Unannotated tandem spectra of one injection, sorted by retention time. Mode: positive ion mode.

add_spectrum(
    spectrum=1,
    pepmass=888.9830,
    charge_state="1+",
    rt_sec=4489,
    peaks=[(576.8782,185),(870.2791,101),(871.2678,1000),(872.2449,843)]
)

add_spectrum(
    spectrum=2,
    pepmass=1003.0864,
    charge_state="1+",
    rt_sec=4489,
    peaks=[(95.0853,472),(127.8553,516),(183.2346,498),(184.0726,1000),(203.1430,961),(409.0366,507),(612.4667,484),(678.7378,459),(797.5255,540),(985.0923,967)]
)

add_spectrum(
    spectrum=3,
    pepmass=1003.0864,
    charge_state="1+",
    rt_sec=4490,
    peaks=[(945.4037,72),(947.4022,125),(950.2854,90),(967.3530,93),(968.3960,481),(971.3883,95),(984.3667,80),(985.3452,1000),(986.3905,313),(988.1299,107)]
)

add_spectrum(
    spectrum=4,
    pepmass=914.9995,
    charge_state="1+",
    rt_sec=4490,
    peaks=[(630.9435,110),(817.2109,163),(857.2842,217),(858.2543,94),(859.1887,86),(879.2936,87),(880.2488,228),(896.2843,155),(897.2849,1000),(898.2610,524)]
)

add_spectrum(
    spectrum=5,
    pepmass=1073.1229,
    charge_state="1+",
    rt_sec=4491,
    peaks=[(95.0854,193),(97.1012,105),(103.0429,66),(109.1013,100),(208.0380,68),(282.2808,106),(300.3245,120),(716.6442,77),(853.2258,80),(1073.1284,1000)]
)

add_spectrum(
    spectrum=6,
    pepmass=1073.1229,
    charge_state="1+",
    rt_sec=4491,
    peaks=[(716.9119,641),(717.9042,734),(773.9866,303),(817.1382,279),(1010.4856,245),(1037.2775,218),(1038.4010,289),(1054.5370,283),(1055.4492,1000),(1056.3597,863)]
)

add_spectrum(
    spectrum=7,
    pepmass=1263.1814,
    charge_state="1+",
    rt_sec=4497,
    peaks=[(478.1808,65),(1135.6226,104),(1203.7549,130),(1205.3110,162),(1206.9404,99),(1217.6871,93),(1233.8004,68),(1244.6901,495),(1245.6234,1000),(1246.6294,517)]
)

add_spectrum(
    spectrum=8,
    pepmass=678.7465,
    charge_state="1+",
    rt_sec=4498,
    peaks=[(273.1229,393),(301.2010,159),(339.6912,121),(357.3600,69),(506.8679,51),(548.9406,108),(590.8506,91),(634.9901,201),(661.0087,1000),(661.9161,607)]
)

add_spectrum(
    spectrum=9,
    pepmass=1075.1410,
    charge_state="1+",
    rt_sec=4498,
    peaks=[(109.1011,415),(202.1205,584),(204.1019,932),(220.1320,1000),(247.1771,337),(319.7343,339),(377.7870,324),(497.3520,357),(983.7349,337),(1018.9142,516)]
)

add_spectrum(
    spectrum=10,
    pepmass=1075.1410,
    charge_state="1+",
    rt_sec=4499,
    peaks=[(818.2308,252),(998.0768,245),(1012.4207,116),(1019.3462,389),(1028.1263,585),(1039.3385,195),(1040.4354,198),(1056.4847,211),(1057.4858,1000),(1058.4000,273)]
)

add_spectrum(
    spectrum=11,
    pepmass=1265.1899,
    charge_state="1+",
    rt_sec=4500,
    peaks=[(652.8944,151),(680.9079,105),(1205.6257,247),(1208.7373,154),(1209.6442,128),(1219.6917,112),(1229.5562,118),(1246.7421,574),(1247.6715,1000),(1248.6248,434)]
)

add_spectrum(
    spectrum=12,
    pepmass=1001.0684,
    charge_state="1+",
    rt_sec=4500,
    peaks=[(95.0855,367),(109.1014,476),(155.1846,378),(163.0840,369),(186.0405,425),(189.1284,378),(203.1431,1000),(243.1749,535),(341.9234,364),(539.5988,592)]
)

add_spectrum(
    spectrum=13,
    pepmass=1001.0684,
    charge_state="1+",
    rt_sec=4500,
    peaks=[(538.8586,67),(539.8965,50),(890.3246,125),(928.3920,151),(946.3680,80),(949.3809,91),(966.6638,97),(967.4493,1000),(984.2095,470),(985.3519,400)]
)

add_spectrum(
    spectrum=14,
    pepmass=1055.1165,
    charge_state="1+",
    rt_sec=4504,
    peaks=[(995.7140,45),(996.5175,115),(999.4946,77),(1000.3663,264),(1020.4288,124),(1021.4069,107),(1024.4331,87),(1037.4373,173),(1038.3826,1000),(1039.3655,168)]
)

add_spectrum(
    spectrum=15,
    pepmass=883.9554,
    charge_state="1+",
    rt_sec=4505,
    peaks=[(95.0855,714),(109.1008,447),(121.0283,647),(123.1166,429),(184.0725,463),(213.0568,436),(324.3612,482),(615.6672,494),(642.6900,821),(643.6894,1000)]
)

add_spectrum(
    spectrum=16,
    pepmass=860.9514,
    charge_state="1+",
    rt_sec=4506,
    peaks=[(184.0725,38),(282.3156,106),(298.3089,29),(300.3257,886),(301.3297,30),(328.3578,63),(338.3778,109),(356.3884,537),(842.9401,41),(860.9521,1000)]
)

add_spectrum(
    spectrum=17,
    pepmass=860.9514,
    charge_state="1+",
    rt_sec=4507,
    peaks=[(301.2686,112),(538.8589,28),(592.9229,40),(608.6373,29),(805.1490,25),(815.2180,46),(842.2412,158),(843.1975,456),(844.1271,1000),(845.2593,27)]
)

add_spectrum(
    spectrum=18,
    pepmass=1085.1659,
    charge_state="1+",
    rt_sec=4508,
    peaks=[(833.0154,72),(1025.3187,87),(1026.5139,45),(1029.4386,188),(1038.4261,282),(1049.4802,99),(1053.4327,68),(1066.4878,105),(1067.4369,1000),(1068.4723,212)]
)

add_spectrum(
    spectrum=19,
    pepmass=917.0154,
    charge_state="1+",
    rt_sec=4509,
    peaks=[(562.8692,146),(592.0300,55),(594.9178,59),(618.9990,86),(633.9766,59),(883.3711,122),(886.3622,95),(899.3291,397),(900.3197,865),(901.2513,1000)]
)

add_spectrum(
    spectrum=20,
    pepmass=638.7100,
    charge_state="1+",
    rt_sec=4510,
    peaks=[(324.3626,279),(325.3661,355),(326.3691,55),(352.3939,253),(353.3972,380),(354.4004,69),(357.3921,42),(619.6951,412),(620.6985,152),(638.7095,1000)]
)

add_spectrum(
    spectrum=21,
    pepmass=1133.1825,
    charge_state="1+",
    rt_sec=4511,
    peaks=[(226.1654,21),(569.7276,27),(629.5157,42),(760.3509,21),(1016.8370,22),(1020.9288,90),(1063.1261,23),(1076.9951,184),(1115.1244,54),(1133.1948,1000)]
)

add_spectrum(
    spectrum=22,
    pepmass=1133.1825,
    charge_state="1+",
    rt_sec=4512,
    peaks=[(629.7845,26),(1021.1191,97),(1076.2590,77),(1077.3112,1000),(1115.4200,191)]
)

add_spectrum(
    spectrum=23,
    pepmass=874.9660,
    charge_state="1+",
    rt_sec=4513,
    peaks=[(562.9287,151),(590.9827,79),(619.0145,102),(689.9916,84),(817.2048,72),(856.1788,88),(857.2373,1000),(858.2654,934)]
)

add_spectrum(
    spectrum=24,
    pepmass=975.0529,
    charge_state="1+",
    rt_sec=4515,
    peaks=[(201.1561,68),(606.9308,28),(607.9274,21),(919.2650,44),(941.3395,57),(957.4305,94),(958.3035,241),(959.3049,1000),(960.4291,27)]
)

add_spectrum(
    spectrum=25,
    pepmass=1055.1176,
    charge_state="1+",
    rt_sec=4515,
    peaks=[(997.2317,99),(998.3434,61),(999.3639,277),(1009.1277,91),(1019.3956,70),(1020.4132,120),(1023.3923,113),(1036.5482,106),(1037.4033,1000),(1038.3961,301)]
)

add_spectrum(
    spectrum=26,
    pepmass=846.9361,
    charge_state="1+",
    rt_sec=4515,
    peaks=[(282.3156,36),(286.3102,64),(296.3310,58),(300.3260,95),(352.3933,38),(356.3886,92),(534.5969,98),(590.6597,184),(828.9247,112),(846.9343,1000)]
)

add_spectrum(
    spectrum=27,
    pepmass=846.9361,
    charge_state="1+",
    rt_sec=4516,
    peaks=[(534.8411,95),(590.9803,117),(661.8904,87),(829.2000,1000),(830.2601,277)]
)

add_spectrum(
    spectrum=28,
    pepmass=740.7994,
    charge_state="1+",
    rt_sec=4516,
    peaks=[(132.1384,22),(608.6702,25),(609.6736,139),(740.8006,1000)]
)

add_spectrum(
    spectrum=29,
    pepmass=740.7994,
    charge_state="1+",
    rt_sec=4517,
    peaks=[(608.9220,187),(609.8822,1000),(610.5240,63),(722.8348,62),(723.7462,26)]
)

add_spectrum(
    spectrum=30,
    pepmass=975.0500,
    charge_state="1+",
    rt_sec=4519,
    peaks=[(201.1887,26),(922.3086,24),(940.3893,37),(956.4739,31),(957.3807,98),(958.3475,1000)]
)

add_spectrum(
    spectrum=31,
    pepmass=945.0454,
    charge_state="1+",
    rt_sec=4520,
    peaks=[(620.8417,90),(884.9673,48),(886.2435,48),(909.1318,47),(910.3562,74),(913.2780,64),(915.3245,47),(926.3705,152),(927.2693,646),(928.2383,1000)]
)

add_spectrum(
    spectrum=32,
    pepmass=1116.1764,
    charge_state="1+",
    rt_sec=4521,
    peaks=[(173.0957,842),(287.0895,474),(467.9056,381),(750.6587,452),(752.9129,369),(1020.7266,389),(1031.3181,524),(1060.9548,503),(1099.1199,915),(1116.1719,1000)]
)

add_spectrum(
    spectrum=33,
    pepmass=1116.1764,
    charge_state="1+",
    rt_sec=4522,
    peaks=[(500.4634,78),(613.4626,89),(1045.6195,65),(1061.3672,844),(1085.5924,66),(1087.2107,70),(1099.4111,1000),(1100.5068,120),(1108.0638,64),(1108.9590,81)]
)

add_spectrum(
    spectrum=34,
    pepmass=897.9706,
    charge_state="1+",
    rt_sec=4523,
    peaks=[(589.8152,110),(631.8969,115),(674.0049,138),(688.0754,109),(757.9979,132),(772.0103,141),(800.1333,107),(842.1324,110),(880.2306,1000),(881.3190,163)]
)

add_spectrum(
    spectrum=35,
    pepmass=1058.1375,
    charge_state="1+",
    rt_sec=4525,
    peaks=[(160.1553,113),(184.0730,1000),(217.1225,339),(258.7343,105),(313.7990,118),(606.6492,145),(692.7779,171),(844.9241,186),(1041.1556,173),(1058.1218,840)]
)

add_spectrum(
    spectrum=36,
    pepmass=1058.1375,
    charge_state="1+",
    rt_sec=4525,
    peaks=[(606.8577,274),(1002.4752,109),(1003.4966,145),(1004.2155,191),(1006.3597,219),(1023.6180,146),(1024.4950,369),(1040.5408,318),(1041.4115,1000),(1042.3507,766)]
)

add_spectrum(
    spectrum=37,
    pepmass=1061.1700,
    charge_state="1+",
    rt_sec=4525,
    peaks=[(184.0733,1000),(680.2532,242),(849.8416,251),(932.8702,294),(1058.8898,272)]
)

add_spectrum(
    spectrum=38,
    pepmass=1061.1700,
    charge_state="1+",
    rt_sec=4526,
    peaks=[(1005.3079,60),(1006.2114,132),(1008.4351,36),(1012.4641,27),(1025.5059,101),(1026.4806,50),(1042.4343,64),(1043.4259,1000),(1044.3949,59)]
)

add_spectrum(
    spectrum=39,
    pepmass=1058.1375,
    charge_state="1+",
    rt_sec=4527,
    peaks=[(123.1168,173),(167.0845,188),(184.0728,357),(189.0904,466),(217.1222,1000),(312.9303,177),(441.1825,164),(442.5157,163),(609.6664,185),(1040.1461,245)]
)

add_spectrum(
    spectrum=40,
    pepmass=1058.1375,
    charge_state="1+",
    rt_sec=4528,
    peaks=[(845.9972,64),(998.4244,121),(1000.2958,79),(1001.4707,80),(1002.4088,137),(1022.4408,106),(1023.5266,205),(1039.5413,308),(1040.4028,1000),(1041.3474,368)]
)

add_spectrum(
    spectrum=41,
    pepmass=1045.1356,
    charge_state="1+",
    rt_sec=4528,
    peaks=[(93.0968,336),(152.8316,360),(203.1419,844),(231.7686,350),(265.2415,372),(289.1101,340),(391.1973,329),(579.2142,431),(776.8850,443),(1027.1443,1000)]
)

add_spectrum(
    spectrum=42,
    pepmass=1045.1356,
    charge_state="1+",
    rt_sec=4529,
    peaks=[(746.1835,61),(904.0288,60),(985.4143,65),(992.4484,108),(1009.7601,98),(1010.5054,631),(1026.5985,103),(1027.4349,1000),(1028.4205,488),(1030.1746,91)]
)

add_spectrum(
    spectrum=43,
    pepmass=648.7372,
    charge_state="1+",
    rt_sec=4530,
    peaks=[(647.7261,293),(648.3572,5),(648.4062,6),(648.4569,7),(648.5063,7),(648.5524,6),(648.7362,1000),(648.9069,5),(648.9559,6),(649.0032,6)]
)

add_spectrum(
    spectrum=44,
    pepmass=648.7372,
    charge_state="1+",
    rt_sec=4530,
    peaks=[(648.2471,310),(649.0662,1000)]
)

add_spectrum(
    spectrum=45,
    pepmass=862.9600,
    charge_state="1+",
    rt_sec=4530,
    peaks=[(296.3312,94),(297.3347,66),(300.3260,407),(301.3293,256),(353.3970,43),(356.3887,209),(357.3920,173),(843.9448,78),(844.9487,51),(862.9601,1000)]
)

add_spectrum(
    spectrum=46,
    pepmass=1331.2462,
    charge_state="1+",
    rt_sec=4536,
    peaks=[(665.0342,331),(665.9761,1000),(666.9697,584),(667.9253,101),(694.1689,78),(1273.6995,68),(1287.6552,73),(1312.8562,236),(1313.9567,609),(1314.6379,739)]
)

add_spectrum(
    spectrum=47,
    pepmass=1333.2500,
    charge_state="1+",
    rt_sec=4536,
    peaks=[(694.9373,135),(722.9631,77),(1273.4731,264),(1275.6986,134),(1286.9438,79),(1297.7837,106),(1301.8243,102),(1314.7306,740),(1315.7699,1000),(1316.6952,733)]
)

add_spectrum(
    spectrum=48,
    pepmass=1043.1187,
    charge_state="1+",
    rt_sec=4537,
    peaks=[(97.1012,311),(106.9506,304),(114.0993,314),(243.1748,1000),(323.1581,355),(439.9229,337),(538.5928,903),(899.4935,324),(925.4976,322),(930.4861,327)]
)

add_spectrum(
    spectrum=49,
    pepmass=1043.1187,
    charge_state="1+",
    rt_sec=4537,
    peaks=[(538.8813,114),(969.3754,132),(985.3053,54),(990.4760,112),(1007.7228,165),(1008.4786,1000),(1013.4607,60),(1024.6143,115),(1025.4697,558),(1026.4429,361)]
)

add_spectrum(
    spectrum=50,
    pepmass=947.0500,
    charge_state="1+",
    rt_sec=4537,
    peaks=[(124.1124,351),(140.9070,353),(171.1120,794),(216.7655,317),(356.3885,1000),(386.8357,367),(506.0028,360),(552.4718,321),(848.8672,389),(928.9006,445)]
)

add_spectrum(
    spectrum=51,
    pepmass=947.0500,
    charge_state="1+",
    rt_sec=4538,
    peaks=[(590.9978,71),(591.8523,50),(593.1124,52),(849.2666,105),(887.2843,53),(911.4766,48),(928.3733,267),(929.4370,714),(930.3292,1000),(931.3510,92)]
)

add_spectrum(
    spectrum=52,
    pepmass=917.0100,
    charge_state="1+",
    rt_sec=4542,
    peaks=[(576.8733,107),(594.8918,192),(633.0685,85),(857.1257,66),(882.1921,80),(885.2520,70),(887.3911,49),(898.3882,87),(899.2853,975),(900.2819,1000)]
)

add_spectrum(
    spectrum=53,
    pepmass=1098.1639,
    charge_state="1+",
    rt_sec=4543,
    peaks=[(1038.4796,65),(1040.5332,104),(1041.4130,186),(1042.3687,336),(1062.6071,146),(1064.5813,64),(1065.9749,87),(1079.6108,293),(1080.5231,1000),(1081.4624,306)]
)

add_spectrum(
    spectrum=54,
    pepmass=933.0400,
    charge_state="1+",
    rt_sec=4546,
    peaks=[(352.3937,121),(618.6915,365),(619.6951,848),(620.6982,175),(646.7216,157),(647.7263,423),(648.7297,94),(914.0236,545),(915.0258,194),(933.0387,1000)]
)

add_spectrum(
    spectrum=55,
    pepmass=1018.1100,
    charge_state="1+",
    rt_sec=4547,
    peaks=[(958.0011,36),(961.4633,57),(965.4392,53),(983.3699,49),(999.4980,68),(1000.3566,221),(1001.4093,1000)]
)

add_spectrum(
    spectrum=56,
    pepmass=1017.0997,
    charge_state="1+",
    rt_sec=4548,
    peaks=[(113.9276,818),(149.8380,670),(271.0805,686),(301.3247,875),(335.3711,705),(405.4851,1000),(470.2806,767),(542.9757,720),(588.3345,765),(1012.2100,756)]
)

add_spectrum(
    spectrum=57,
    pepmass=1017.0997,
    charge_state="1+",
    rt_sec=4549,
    peaks=[(595.9510,30),(982.3964,38),(998.5463,31),(999.5402,165),(1000.3899,1000)]
)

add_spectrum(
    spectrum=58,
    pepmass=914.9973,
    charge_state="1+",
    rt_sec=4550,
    peaks=[(880.1823,175),(896.4099,175),(897.2539,1000),(898.3135,550)]
)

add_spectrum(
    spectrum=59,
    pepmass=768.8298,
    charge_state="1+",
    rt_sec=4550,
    peaks=[(558.5974,5),(637.7063,12),(768.8318,1000)]
)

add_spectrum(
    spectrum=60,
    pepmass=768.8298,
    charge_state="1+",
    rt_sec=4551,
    peaks=[(637.1150,309),(637.9764,1000)]
)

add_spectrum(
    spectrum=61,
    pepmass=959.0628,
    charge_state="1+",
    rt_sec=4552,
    peaks=[(603.9620,48),(860.2542,57),(861.3054,52),(899.0542,58),(901.2815,202),(924.3655,73),(929.4999,51),(940.2726,201),(941.3319,809),(942.2947,1000)]
)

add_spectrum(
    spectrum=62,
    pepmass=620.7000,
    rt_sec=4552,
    peaks=[(265.2526,7),(284.3313,25),(340.3938,19),(620.7061,1000)]
)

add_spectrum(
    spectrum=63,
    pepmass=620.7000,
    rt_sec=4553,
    peaks=[(602.7886,1000)]
)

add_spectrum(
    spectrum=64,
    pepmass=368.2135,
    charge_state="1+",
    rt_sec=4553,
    peaks=[(175.2284,73),(284.3336,57),(310.2305,131),(312.3179,146),(324.3637,196),(333.3948,80),(350.3944,1000),(351.4235,488),(353.1921,55),(359.7469,76)]
)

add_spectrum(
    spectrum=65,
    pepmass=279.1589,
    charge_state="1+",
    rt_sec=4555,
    peaks=[(149.1558,201),(205.1049,1000),(261.2987,28)]
)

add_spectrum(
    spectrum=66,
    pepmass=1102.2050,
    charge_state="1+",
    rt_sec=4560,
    peaks=[(795.1205,104),(977.3378,110),(1005.3833,116),(1043.9449,162),(1045.4113,125),(1046.4850,153),(1047.3157,433),(1048.3928,214),(1059.4857,115),(1085.4812,1000)]
)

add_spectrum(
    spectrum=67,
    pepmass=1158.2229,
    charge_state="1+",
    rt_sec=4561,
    peaks=[(220.1379,172),(359.6916,138),(581.2576,139),(626.4265,138),(796.0981,168),(826.1456,147),(962.7678,138),(965.2578,189),(1071.2484,145),(1158.2291,1000)]
)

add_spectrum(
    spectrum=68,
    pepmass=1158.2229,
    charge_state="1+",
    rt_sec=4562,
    peaks=[(902.4518,140),(903.4602,290),(1047.0182,162),(1087.9641,135),(1099.5465,236),(1100.3385,195),(1101.5151,257),(1103.3506,840),(1141.5453,1000),(1142.6021,148)]
)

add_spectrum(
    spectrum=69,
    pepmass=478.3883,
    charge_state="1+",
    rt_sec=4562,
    peaks=[(359.9494,57),(402.4749,51),(418.2873,168),(419.2991,157),(420.4485,238),(421.4499,90),(436.6934,59),(460.4738,1000),(461.4605,405),(469.4852,53)]
)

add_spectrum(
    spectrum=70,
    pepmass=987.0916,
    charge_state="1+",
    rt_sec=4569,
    peaks=[(631.7736,41),(927.0839,48),(928.6406,55),(941.2977,44),(951.1398,43),(952.3011,66),(968.4454,170),(969.4812,616),(970.3171,1000),(978.1057,45)]
)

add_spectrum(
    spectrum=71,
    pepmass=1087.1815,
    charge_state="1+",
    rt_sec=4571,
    peaks=[(526.6137,107),(539.8339,91),(1027.1329,188),(1031.5063,149),(1034.4558,168),(1051.4702,177),(1052.4364,1000),(1069.3424,888),(1070.5996,590),(1072.1699,86)]
)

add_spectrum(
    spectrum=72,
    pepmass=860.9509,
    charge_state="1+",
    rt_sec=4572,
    peaks=[(272.2952,5),(282.3155,21),(296.3311,48),(300.3260,227),(328.3572,19),(338.3785,14),(352.3938,29),(356.3888,124),(842.9410,36),(860.9514,1000)]
)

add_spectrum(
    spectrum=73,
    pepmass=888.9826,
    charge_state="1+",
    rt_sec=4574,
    peaks=[(272.2948,37),(296.3312,28),(300.3259,126),(324.3623,27),(328.3572,114),(338.3779,22),(352.3936,43),(356.3886,190),(870.9722,47),(888.9828,1000)]
)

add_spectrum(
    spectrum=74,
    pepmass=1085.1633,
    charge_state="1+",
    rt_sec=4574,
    peaks=[(184.0730,1000),(243.1745,201),(244.1784,44),(501.2191,43),(538.5897,96),(579.6497,42),(592.0179,40),(657.5669,41),(799.8583,42),(1067.1588,105)]
)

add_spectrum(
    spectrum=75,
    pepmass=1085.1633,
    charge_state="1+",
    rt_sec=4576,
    peaks=[(538.9045,50),(832.9070,86),(1011.5631,117),(1027.2676,56),(1032.4634,134),(1049.5221,81),(1050.4507,1000),(1066.5908,88),(1067.5145,620),(1068.4818,450)]
)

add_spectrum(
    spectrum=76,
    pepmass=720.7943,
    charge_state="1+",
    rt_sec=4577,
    peaks=[(184.1467,63),(357.3625,470),(380.7074,75),(408.7095,86),(482.8100,118),(524.9266,66),(566.9005,123),(579.7897,65),(703.0273,1000),(704.0752,849)]
)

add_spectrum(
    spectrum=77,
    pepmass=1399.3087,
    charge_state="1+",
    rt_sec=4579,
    peaks=[(823.0302,79),(839.5297,61),(945.3464,64),(1149.3589,68),(1344.2030,62),(1357.0194,80),(1381.8221,267),(1382.9255,575),(1383.7424,1000),(1384.9817,58)]
)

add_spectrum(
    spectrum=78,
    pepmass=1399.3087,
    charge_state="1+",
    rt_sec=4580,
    peaks=[(824.0164,100),(890.2389,112),(1090.3158,102),(1146.2843,92),(1340.7415,89),(1341.6400,100),(1381.1156,304),(1382.0504,539),(1382.8055,1000),(1383.7354,145)]
)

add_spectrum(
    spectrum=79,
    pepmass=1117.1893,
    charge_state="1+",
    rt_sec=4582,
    peaks=[(978.1250,166),(1059.8285,119),(1060.5759,208),(1064.5203,142),(1069.5654,298),(1071.5059,177),(1078.4792,274),(1079.7192,191),(1099.4653,1000),(1100.1854,177)]
)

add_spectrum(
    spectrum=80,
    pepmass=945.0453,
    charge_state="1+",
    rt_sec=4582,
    peaks=[(97.1007,19),(328.3633,19),(328.8676,17),(338.3745,20),(356.3877,39),(632.7181,23),(636.9760,16),(914.9631,15),(927.0372,39),(945.0487,1000)]
)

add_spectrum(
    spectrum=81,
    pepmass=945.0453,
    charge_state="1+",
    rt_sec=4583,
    peaks=[(885.0767,52),(899.4423,43),(901.2260,30),(909.2388,45),(910.2461,31),(915.2426,33),(916.1882,30),(926.5552,126),(927.3218,468),(928.2683,1000)]
)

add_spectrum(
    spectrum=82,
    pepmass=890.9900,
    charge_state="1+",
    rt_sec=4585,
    peaks=[(272.2950,65),(300.3262,189),(301.3296,104),(328.3576,165),(329.3610,117),(352.3940,57),(356.3891,247),(357.3922,195),(871.9763,92),(890.9919,1000)]
)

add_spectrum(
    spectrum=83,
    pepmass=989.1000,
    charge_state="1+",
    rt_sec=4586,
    peaks=[(106.9125,567),(356.3864,1000),(371.3604,428),(505.1768,429),(516.0557,398),(737.4891,442),(740.0276,412),(941.0327,424),(970.0728,520),(971.0900,534)]
)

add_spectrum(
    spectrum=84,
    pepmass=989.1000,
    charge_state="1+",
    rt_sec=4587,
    peaks=[(891.2883,57),(892.2562,56),(929.1562,71),(931.0647,44),(933.4653,37),(954.1703,57),(970.5337,257),(971.5122,610),(972.3613,1000),(973.4675,95)]
)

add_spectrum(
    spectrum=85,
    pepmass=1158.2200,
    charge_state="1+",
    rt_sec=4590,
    peaks=[(127.0779,42),(174.1363,49),(211.0998,42),(292.3160,52),(337.1017,47),(479.0998,50),(924.5151,46),(951.8442,58),(1140.2063,53),(1158.2223,1000)]
)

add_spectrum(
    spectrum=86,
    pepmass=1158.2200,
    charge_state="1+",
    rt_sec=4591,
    peaks=[(835.0648,105),(1032.5479,155),(1054.4023,97),(1074.4857,101),(1100.5502,102),(1102.3333,180),(1120.6271,207),(1121.7042,107),(1140.6185,1000),(1141.8087,124)]
)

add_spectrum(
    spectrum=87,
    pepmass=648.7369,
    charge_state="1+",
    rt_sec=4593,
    peaks=[(340.3934,5),(648.7361,1000)]
)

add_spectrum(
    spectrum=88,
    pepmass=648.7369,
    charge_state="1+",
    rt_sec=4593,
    peaks=[(630.9521,1000)]
)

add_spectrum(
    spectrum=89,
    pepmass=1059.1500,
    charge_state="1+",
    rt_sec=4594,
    peaks=[(184.0732,1000),(202.9556,67),(394.0282,77),(415.8705,68),(459.9590,67),(579.5471,68),(699.9827,86),(760.7673,71),(807.1503,66),(857.2402,79)]
)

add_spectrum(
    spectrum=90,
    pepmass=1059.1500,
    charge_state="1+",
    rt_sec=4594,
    peaks=[(1024.4672,32),(1040.6025,47),(1041.5154,127),(1042.4489,1000),(1043.2446,49)]
)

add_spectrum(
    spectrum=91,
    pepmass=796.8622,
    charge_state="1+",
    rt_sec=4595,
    peaks=[(795.8510,247),(796.3635,6),(796.4348,6),(796.5013,6),(796.5711,6),(796.6284,6),(796.8619,1000),(797.1733,6),(797.2452,6)]
)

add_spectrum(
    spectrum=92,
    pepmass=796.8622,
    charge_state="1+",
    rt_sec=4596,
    peaks=[(664.9836,179),(665.9863,1000),(779.9937,35)]
)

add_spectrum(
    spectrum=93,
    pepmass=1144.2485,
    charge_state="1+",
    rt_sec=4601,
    peaks=[(643.0380,119),(1087.4994,130),(1089.4855,235),(1090.3368,126),(1106.6165,166),(1107.4911,170),(1114.0514,135),(1117.9160,147),(1127.5076,1000),(1128.5238,183)]
)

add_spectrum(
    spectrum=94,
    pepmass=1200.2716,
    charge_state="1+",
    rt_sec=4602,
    peaks=[(218.1096,339),(348.0086,336),(362.2660,351),(398.4525,322),(412.9536,325),(950.1755,390),(1018.6995,337),(1145.0797,398),(1162.6779,593),(1200.2690,1000)]
)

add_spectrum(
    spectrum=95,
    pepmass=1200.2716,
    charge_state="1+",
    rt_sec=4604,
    peaks=[(638.7358,161),(640.8213,189),(944.4481,173),(945.5267,126),(1116.0057,166),(1141.6191,119),(1144.5717,190),(1145.4647,379),(1183.5729,1000),(1185.0092,150)]
)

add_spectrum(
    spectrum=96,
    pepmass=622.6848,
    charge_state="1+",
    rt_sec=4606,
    peaks=[(604.8873,1000),(605.7670,56)]
)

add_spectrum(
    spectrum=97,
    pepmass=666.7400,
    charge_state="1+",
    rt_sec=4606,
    peaks=[(338.3780,36),(339.3816,47),(352.3937,681),(353.3970,886),(354.4002,122),(356.3884,78),(357.3919,99),(647.7263,483),(648.7301,156),(666.7402,1000)]
)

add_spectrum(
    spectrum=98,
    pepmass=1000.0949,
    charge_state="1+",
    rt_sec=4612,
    peaks=[(97.1012,117),(140.1434,175),(167.0802,78),(169.1696,237),(184.0737,116),(300.3266,182),(525.8272,79),(796.5020,92),(983.0854,147),(1000.1038,1000)]
)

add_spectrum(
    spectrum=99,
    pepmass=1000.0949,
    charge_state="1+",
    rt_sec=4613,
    peaks=[(888.5592,65),(941.1132,64),(942.0625,78),(956.7714,68),(966.4736,61),(969.5201,69),(971.4171,108),(983.2843,1000),(984.3457,555),(985.2058,74)]
)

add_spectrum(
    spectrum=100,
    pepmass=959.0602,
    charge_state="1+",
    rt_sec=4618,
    peaks=[(298.3115,14),(350.3794,15),(352.3932,119),(632.7064,33),(646.7207,559),(647.7256,67),(650.7161,54),(941.0499,189),(942.0477,59),(959.0627,1000)]
)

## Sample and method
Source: Homo sapiens
Instrument: LTQ Orbitrap Velos
Preparation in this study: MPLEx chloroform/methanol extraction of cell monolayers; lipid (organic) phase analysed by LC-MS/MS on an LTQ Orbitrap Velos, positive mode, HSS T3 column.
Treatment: mock infection
Material: primary human airway epithelial cells
Method: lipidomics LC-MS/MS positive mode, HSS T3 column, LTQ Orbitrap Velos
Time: 36 h
Study: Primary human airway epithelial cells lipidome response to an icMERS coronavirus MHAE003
